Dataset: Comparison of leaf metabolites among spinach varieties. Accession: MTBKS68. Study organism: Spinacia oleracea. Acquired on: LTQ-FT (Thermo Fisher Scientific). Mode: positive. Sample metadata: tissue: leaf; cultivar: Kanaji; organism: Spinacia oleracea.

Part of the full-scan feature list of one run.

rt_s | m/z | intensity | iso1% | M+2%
1352 | 143.118 | 9.2e3 | - | -
1354 | 536.212 | 4.5e4 | - | -
1354 | 394.334 | 1.0e4 | - | -
1354 | 382.029 | 1.0e4 | - | -
1356 | 266.232 | 4.3e4 | - | -
1356 | 142.097 | 2.5e4 | - | -
1356 | 519.207 | 2.3e4 | - | -
1356 | 610.268 | 3.6e3 | - | -
1359 | 207.159 | 6.2e3 | - | -
1361 | 484.184 | 4.7e4 | - | -
1365 | 827.407 | 2.9e4 | - | -
1365 | 1119.522 | 2.2e4 | - | -
1365 | 681.279 | 2.1e4 | - | -
1365 | 660.264 | 1.4e4 | - | -
1365 | 811.384 | 4.9e3 | - | -
1368 | 841.421 | 2.9e4 | - | -
1368 | 142.097 | 2.7e4 | - | -
1370 | 839.370 | 3.3e4 | - | -
1370 | 609.263 | 1.2e4 | - | -
1372 | 622.213 | 3.3e4 | - | -
1372 | 1018.450 | 1.2e4 | - | -
1372 | 380.024 | 5.4e3 | - | -
1377 | 249.206 | 1.7e4 | - | -
1379 | 459.310 | 4.6e4 | - | -
1379 | 477.321 | 3.7e4 | - | -
1379 | 841.351 | 3.4e4 | - | -
1379 | 379.038 | 2.8e4 | - | -
1379 | 810.378 | 1.3e4 | - | -
1382 | 376.032 | 3.1e4 | - | -
1382 | 810.399 | 1.8e4 | - | -
1386 | 304.641 | 8.8e3 | - | -
1388 | 236.183 | 2.0e4 | - | -
1388 | 470.357 | 7.6e3 | - | -
1388 | 827.368 | 7.6e3 | - | -
1388 | 609.229 | 6.5e3 | - | -
1390 | 266.232 | 4.3e4 | - | -
1390 | 592.202 | 3.6e4 | - | -
1392 | 449.221 | 3.5e4 | - | -
1392 | 665.389 | 2.1e4 | - | -
1397 | 308.124 | 4.6e4 | - | -
1397 | 235.182 | 1.5e4 | - | -
1399 | 236.184 | 4.1e4 | - | -
1399 | 519.331 | 3.9e4 | - | -
1399 | 455.191 | 3.0e4 | - | -
1399 | 841.422 | 1.9e4 | - | -
1399 | 581.187 | 1.7e4 | - | -
1399 | 490.215 | 4.8e3 | - | -
1401 | 899.372 | 1.5e4 | - | -
1401 | 811.918 | 1.4e4 | - | -
1403 | 142.097 | 2.5e4 | - | -
1403 | 609.299 | 7.1e3 | - | -
1405 | 609.264 | 1.7e4 | - | -
1410 | 540.946 | 3.1e4 | - | -
1410 | 811.382 | 7.9e3 | - | -
1412 | 811.919 | 1.7e4 | - | -
1414 | 695.292 | 4.4e4 | 36 | -
1414 | 663.265 | 2.4e4 | - | -
1414 | 1123.679 | 6.8e3 | - | -
1416 | 463.604 | 3.3e4 | - | -
1416 | 810.433 | 9.1e3 | - | -
1416 | 239.212 | 8.0e3 | - | -
1418 | 377.041 | 3.8e4 | - | -
1418 | 379.038 | 3.2e4 | - | -
1418 | 626.244 | 1.9e4 | - | -
1418 | 394.330 | 6.8e3 | - | -
1421 | 609.263 | 1.5e4 | - | -
1425 | 266.235 | 5.1e3 | - | -
1427 | 788.276 | 3.2e4 | 56 | -
1429 | 979.447 | 3.4e4 | - | -
1429 | 378.558 | 1.5e4 | - | -
1431 | 142.097 | 2.8e4 | - | -
1431 | 198.185 | 1.2e4 | - | -
1431 | 475.042 | 8.5e3 | - | -
1434 | 339.071 | 2.1e4 | - | -
1434 | 250.552 | 1.6e4 | - | -
1434 | 1148.978 | 1.3e4 | 75 | -
1434 | 653.634 | 1.2e4 | - | -
1434 | 324.207 | 8.1e3 | - | -
1437 | 696.108 | 4.5e4 | 62 | -
1437 | 527.076 | 3.6e4 | 55 | -
1437 | 865.141 | 3.6e4 | 82 | -
1437 | 366.176 | 3.3e4 | - | -
1437 | 716.084 | 1.8e4 | - | -
1437 | 949.351 | 8.7e3 | - | -
1439 | 1015.198 | 4.1e4 | 46 | -
1439 | 236.184 | 3.4e4 | - | -
1439 | 1034.172 | 2.1e4 | 89 | -
1439 | 1370.287 | 1.9e4 | 91 | -
1439 | 249.206 | 1.9e4 | - | -
1439 | 694.136 | 1.1e4 | - | -
1439 | 475.043 | 9.3e3 | - | -
1439 | 1037.163 | 8.9e3 | - | -
1439 | 188.019 | 6.8e3 | - | -
1441 | 266.232 | 4.4e4 | - | -
1441 | 677.134 | 4.0e4 | 45 | -
1441 | 485.107 | 3.2e4 | - | -
1441 | 356.097 | 2.3e4 | - | -
1441 | 206.081 | 5.9e3 | - | -
1443 | 947.344 | 4.6e4 | 52 | -
1443 | 1053.145 | 2.2e4 | 37 | -
1443 | 699.104 | 2.2e4 | - | -
1443 | 459.071 | 2.0e4 | - | -
1443 | 1148.477 | 1.5e4 | - | -
1443 | 443.093 | 1.1e4 | - | -
1443 | 731.054 | 1.1e4 | - | -
1445 | 236.184 | 2.8e4 | - | -
1445 | 358.044 | 7.5e3 | - | -
1448 | 979.948 | 3.0e4 | 66 | -
1448 | 817.219 | 2.0e4 | - | -
1448 | 249.206 | 1.4e4 | - | -
1451 | 378.031 | 1.8e4 | 21 | -
1451 | 224.185 | 1.6e4 | - | -
1453 | 236.184 | 3.0e4 | - | -
1453 | 811.380 | 6.2e3 | - | -
1457 | 469.353 | 1.7e4 | - | -
1457 | 825.389 | 1.4e4 | - | -
1457 | 810.433 | 7.5e3 | - | -
1462 | 810.399 | 2.4e4 | - | -
1463 | 612.208 | 1.2e4 | - | -
1463 | 174.370 | 9.6e3 | - | -
1463 | 551.350 | 8.1e3 | - | -
1467 | 261.551 | 3.7e4 | - | -
1467 | 261.557 | 3.4e4 | 31 | -
1467 | 261.550 | 3.0e4 | - | -
1467 | 1495.705 | 1.7e4 | - | -
1467 | 262.058 | 1.0e4 | - | -
1467 | 522.608 | 9.8e3 | - | -
1468 | 542.082 | 4.6e4 | 62 | -
1468 | 1062.236 | 3.6e4 | - | -
1468 | 142.097 | 3.4e4 | - | -
1468 | 1131.382 | 2.5e4 | 78 | -
1468 | 1071.466 | 1.7e4 | 122 | -
1468 | 363.084 | 1.7e4 | - | -
1468 | 174.371 | 1.2e4 | - | -
1470 | 266.232 | 4.4e4 | - | -
1470 | 261.558 | 2.9e4 | 36 | -
1470 | 249.206 | 1.8e4 | - | -
1474 | 224.185 | 1.7e4 | - | -
1474 | 391.284 | 1.1e4 | - | -
1476 | 677.281 | 3.1e4 | - | -
1476 | 567.134 | 1.6e4 | - | -
1476 | 143.118 | 6.9e3 | - | -
1478 | 541.281 | 1.6e4 | - | -
1481 | 451.163 | 2.5e4 | - | -
1481 | 633.716 | 1.1e4 | - | -
1485 | 266.232 | 4.1e4 | 20 | -
1485 | 142.098 | 1.7e4 | - | -
1485 | 666.259 | 1.6e4 | - | -
1488 | 649.232 | 2.3e4 | - | -
1488 | 469.353 | 1.9e4 | - | -
1488 | 609.264 | 1.5e4 | - | -
1488 | 394.334 | 8.4e3 | - | -
1490 | 266.232 | 3.6e4 | - | -
1490 | 611.287 | 2.1e4 | - | -
1490 | 304.641 | 9.3e3 | - | -
1492 | 470.357 | 1.0e4 | - | -
1492 | 811.382 | 5.5e3 | - | -
1493 | 610.211 | 8.5e3 | - | -
1495 | 266.232 | 4.6e4 | - | -
1495 | 377.041 | 4.1e4 | 29 | -
1495 | 339.641 | 2.4e4 | - | -
1495 | 696.324 | 2.2e4 | - | -
1495 | 695.292 | 1.5e4 | - | -
1495 | 609.299 | 8.5e3 | - | -
1496 | 679.799 | 3.5e4 | - | -
1496 | 339.644 | 2.5e4 | - | -
1496 | 339.653 | 2.1e4 | - | -
1496 | 339.656 | 1.7e4 | - | -
1496 | 696.295 | 1.1e4 | - | -
1496 | 376.054 | 4.3e3 | - | -
1498 | 236.184 | 3.1e4 | - | -
1500 | 810.432 | 1.0e4 | 74 | -
1500 | 188.018 | 7.4e3 | - | -
1502 | 637.859 | 1.2e4 | - | -
1504 | 280.248 | 7.1e3 | - | -
1504 | 1120.726 | 5.4e3 | - | -
1506 | 249.206 | 1.6e4 | - | -
1506 | 224.185 | 1.3e4 | - | -
1506 | 394.312 | 8.9e3 | - | -
1509 | 540.946 | 4.2e4 | - | -
1509 | 693.276 | 2.0e4 | - | -
1509 | 376.042 | 1.4e4 | - | -
1515 | 266.231 | 2.0e4 | - | -
1515 | 188.019 | 8.1e3 | - | -
1515 | 143.117 | 6.9e3 | - | -
1517 | 268.557 | 3.6e4 | 27 | -
1517 | 142.096 | 5.5e3 | - | -
1519 | 268.559 | 4.1e4 | 24 | -
1519 | 142.097 | 3.5e4 | - | -
1519 | 1090.268 | 3.2e4 | - | -
1519 | 1111.187 | 2.8e4 | - | -
1519 | 536.622 | 1.5e4 | - | -
1519 | 143.118 | 8.4e3 | - | -
1520 | 1145.396 | 4.3e4 | 62 | -
1520 | 268.566 | 4.0e4 | - | -
1520 | 621.076 | 1.6e4 | - | -
1520 | 179.041 | 1.5e4 | - | -
1522 | 547.144 | 4.5e4 | - | -
1522 | 349.579 | 2.3e4 | - | -
1524 | 376.042 | 1.5e4 | - | -
